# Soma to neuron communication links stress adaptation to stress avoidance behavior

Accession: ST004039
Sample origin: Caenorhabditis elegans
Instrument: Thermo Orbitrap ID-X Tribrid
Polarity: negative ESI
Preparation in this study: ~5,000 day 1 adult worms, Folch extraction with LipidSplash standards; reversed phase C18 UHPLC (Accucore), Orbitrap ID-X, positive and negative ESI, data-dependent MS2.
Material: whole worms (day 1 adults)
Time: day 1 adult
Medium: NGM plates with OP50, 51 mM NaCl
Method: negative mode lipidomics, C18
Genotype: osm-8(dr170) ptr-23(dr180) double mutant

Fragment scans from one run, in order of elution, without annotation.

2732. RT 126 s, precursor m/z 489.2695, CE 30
(57.0162 30); (59.0139 63); (87.0089 55); (283.1115 100); (283.2322 30)

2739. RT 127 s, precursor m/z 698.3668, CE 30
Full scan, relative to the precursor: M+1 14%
(81.8796 23); (84.9692 23); (115.0404 100); (301.2160 43)

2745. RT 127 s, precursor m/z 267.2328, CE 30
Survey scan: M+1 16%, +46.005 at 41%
(154.1520 4); (267.2329 100)

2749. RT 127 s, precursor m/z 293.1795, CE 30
(59.0140 6); (96.9599 8); (103.0241 5); (117.8476 5); (193.1607 8); (293.1793 100)

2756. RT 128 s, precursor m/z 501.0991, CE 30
(59.0139 61); (163.0334 100); (209.2655 21); (215.2600 19); (240.7310 21); (275.0983 20); (303.2341 72); (304.2364 46); (334.0865 21); (353.0341 27)

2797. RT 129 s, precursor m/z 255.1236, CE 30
(87.0090 91); (255.1239 100)

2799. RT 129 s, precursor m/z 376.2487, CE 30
(59.0138 100); (61.9885 49); (140.8571 28); (289.7177 34)

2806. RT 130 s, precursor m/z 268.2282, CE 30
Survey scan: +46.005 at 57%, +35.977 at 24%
(177.0540 100); (219.8641 84)

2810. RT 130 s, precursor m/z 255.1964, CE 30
(87.0091 7); (255.1980 100)

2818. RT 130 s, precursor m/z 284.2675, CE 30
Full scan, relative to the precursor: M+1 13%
(59.0139 12); (83.9822 9); (87.0087 10); (150.9026 13); (162.1546 9); (284.2673 100)

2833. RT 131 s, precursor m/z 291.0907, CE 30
(59.0139 38); (61.9884 18); (167.9063 15); (291.0919 100)

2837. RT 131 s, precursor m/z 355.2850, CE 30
(59.0138 56); (122.0372 24); (185.0191 22); (300.9991 24); (355.2879 100)

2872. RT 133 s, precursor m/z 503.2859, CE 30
(59.0139 100); (76.8806 35); (87.0088 55); (104.0688 40); (130.9719 38); (173.0430 42); (287.9804 46); (353.1549 60); (383.3800 44)

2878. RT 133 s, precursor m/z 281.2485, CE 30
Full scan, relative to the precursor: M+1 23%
(78.8038 1); (281.2486 100)

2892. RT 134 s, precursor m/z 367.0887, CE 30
(53.0801 12); (57.0348 13); (130.9464 13); (337.2679 14); (367.0883 100)

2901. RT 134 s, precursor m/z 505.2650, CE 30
(72.1051 44); (77.9687 61); (87.0082 57); (124.0991 46); (167.9870 43); (427.0552 100)

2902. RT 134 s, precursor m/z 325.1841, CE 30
(139.0773 28); (323.0078 26); (325.1859 100)

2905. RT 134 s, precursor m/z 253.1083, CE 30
(89.1231 26); (209.1547 100)

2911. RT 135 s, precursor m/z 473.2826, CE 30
(57.0348 3); (59.0137 18); (62.0606 3); (201.1538 3); (473.2828 100)

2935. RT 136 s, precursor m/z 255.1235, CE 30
(255.1231 2); (255.1638 2); (255.1965 17); (255.2323 100); (255.2626 2)

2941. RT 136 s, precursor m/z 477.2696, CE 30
(57.0343 29); (59.0139 100); (61.9880 27); (99.0451 40); (113.0615 34); (116.9625 26); (214.1598 28)

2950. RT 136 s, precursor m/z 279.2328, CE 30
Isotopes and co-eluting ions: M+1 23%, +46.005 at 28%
(51.6746 9); (59.0139 11); (66.1008 7); (80.3289 7); (90.4776 7); (151.3207 8); (215.1495 7); (270.4361 7); (279.2327 100)

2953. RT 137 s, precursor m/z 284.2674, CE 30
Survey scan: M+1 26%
(59.0141 15); (124.8453 10); (235.1609 9); (284.2681 100)

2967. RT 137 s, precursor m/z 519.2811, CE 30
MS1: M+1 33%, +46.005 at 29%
(59.0138 100); (61.9883 52); (81.6496 50); (104.4881 40); (110.5775 50); (163.1165 51); (192.2640 42)

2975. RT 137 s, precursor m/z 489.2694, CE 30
(59.0139 81); (61.9878 36); (87.0087 48); (102.8757 35); (283.1107 100); (334.0970 38)

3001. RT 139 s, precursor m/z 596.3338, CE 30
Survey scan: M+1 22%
(64.0135 13); (222.7507 13); (375.1789 31); (467.2778 11); (596.3339 100)

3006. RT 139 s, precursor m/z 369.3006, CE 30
(59.0139 100); (86.9405 40); (112.8465 38); (272.2336 42)

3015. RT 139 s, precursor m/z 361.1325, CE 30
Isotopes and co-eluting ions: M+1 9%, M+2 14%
(59.0138 13); (202.0668 3); (307.8630 3); (361.1332 100)

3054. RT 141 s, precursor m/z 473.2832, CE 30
(59.0138 14); (87.0088 3); (155.9308 3); (473.2831 100)

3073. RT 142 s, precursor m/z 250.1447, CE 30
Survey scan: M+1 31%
(88.8918 8); (92.0625 8); (111.0365 7); (250.1443 100)

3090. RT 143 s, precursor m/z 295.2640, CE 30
(59.1159 11); (63.1403 10); (85.3901 10); (107.8334 11); (194.6745 13); (219.0933 12); (282.4903 11); (295.2662 100)

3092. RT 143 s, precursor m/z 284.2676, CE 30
(59.0139 15); (97.9321 7); (130.8692 7); (267.1947 9); (284.2677 100)

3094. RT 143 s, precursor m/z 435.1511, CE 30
(57.0345 31); (59.0139 100); (398.4787 31); (435.1491 35)

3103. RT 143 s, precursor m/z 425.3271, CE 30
(51.4377 27); (51.8157 31); (56.2436 27); (67.8772 28); (70.3310 26); (74.1273 27); (108.5898 27); (120.3876 31); (137.1952 26); (425.3275 100)

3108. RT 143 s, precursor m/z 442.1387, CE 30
(61.9883 100); (72.0015 24); (334.2499 25); (426.0775 36)

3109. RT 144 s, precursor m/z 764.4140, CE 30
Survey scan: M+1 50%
(83.0503 41); (137.0970 51); (181.0869 83); (301.2161 100); (366.1476 25); (690.3912 49)

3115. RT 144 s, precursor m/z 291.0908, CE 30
(59.0141 38); (89.0076 24); (154.9182 23); (291.0916 100)

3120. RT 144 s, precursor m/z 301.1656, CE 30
(59.0138 100); (87.0088 44); (139.8431 16); (169.0907 16); (301.1631 67)

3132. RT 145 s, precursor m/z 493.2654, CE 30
(59.0140 56); (112.9857 100); (190.9554 26); (231.1385 29); (383.7582 27); (388.4570 28)

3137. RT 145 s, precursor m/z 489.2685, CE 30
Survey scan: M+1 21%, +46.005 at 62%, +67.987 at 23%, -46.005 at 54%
(59.0139 34); (80.9651 69); (87.0082 16); (283.1111 47); (489.2681 100)

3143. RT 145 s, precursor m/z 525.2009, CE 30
(87.0091 71); (117.9829 40); (145.0502 100); (190.8293 41); (196.1474 45); (234.8889 53); (431.3540 43)

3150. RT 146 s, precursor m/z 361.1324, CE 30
(59.0139 29); (97.9633 6); (113.0615 7); (361.1329 100)

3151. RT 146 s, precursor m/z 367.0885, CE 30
(109.8601 11); (176.9839 12); (177.1344 10); (291.7790 11); (351.0561 12); (367.0893 100)

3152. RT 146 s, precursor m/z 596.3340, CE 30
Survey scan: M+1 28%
(88.0670 4); (95.9883 4); (155.0342 11); (221.1559 9); (276.1602 8); (362.1735 9); (375.1801 32); (596.3347 100)

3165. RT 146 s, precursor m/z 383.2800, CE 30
(87.0089 23); (163.8260 25); (197.8213 25); (225.0063 30); (383.2769 100)

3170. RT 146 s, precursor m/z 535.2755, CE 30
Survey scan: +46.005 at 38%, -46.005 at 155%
(59.0137 100); (82.2760 82); (114.4242 83)

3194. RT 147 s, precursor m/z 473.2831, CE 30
(59.0139 16); (87.0091 5); (143.0720 3); (473.2831 100)

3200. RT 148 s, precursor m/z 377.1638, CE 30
(57.0346 13); (59.0138 26); (141.0475 12); (359.1542 100)

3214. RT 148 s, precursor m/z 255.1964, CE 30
(173.0457 9); (255.1964 100)

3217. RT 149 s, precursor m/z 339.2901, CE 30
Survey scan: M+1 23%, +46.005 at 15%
(138.8758 6); (202.0433 6); (339.2926 100)

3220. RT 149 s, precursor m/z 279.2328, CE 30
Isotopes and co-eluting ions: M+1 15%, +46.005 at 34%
(59.0134 8); (71.8501 8); (96.1429 8); (113.8400 8); (279.2328 100)
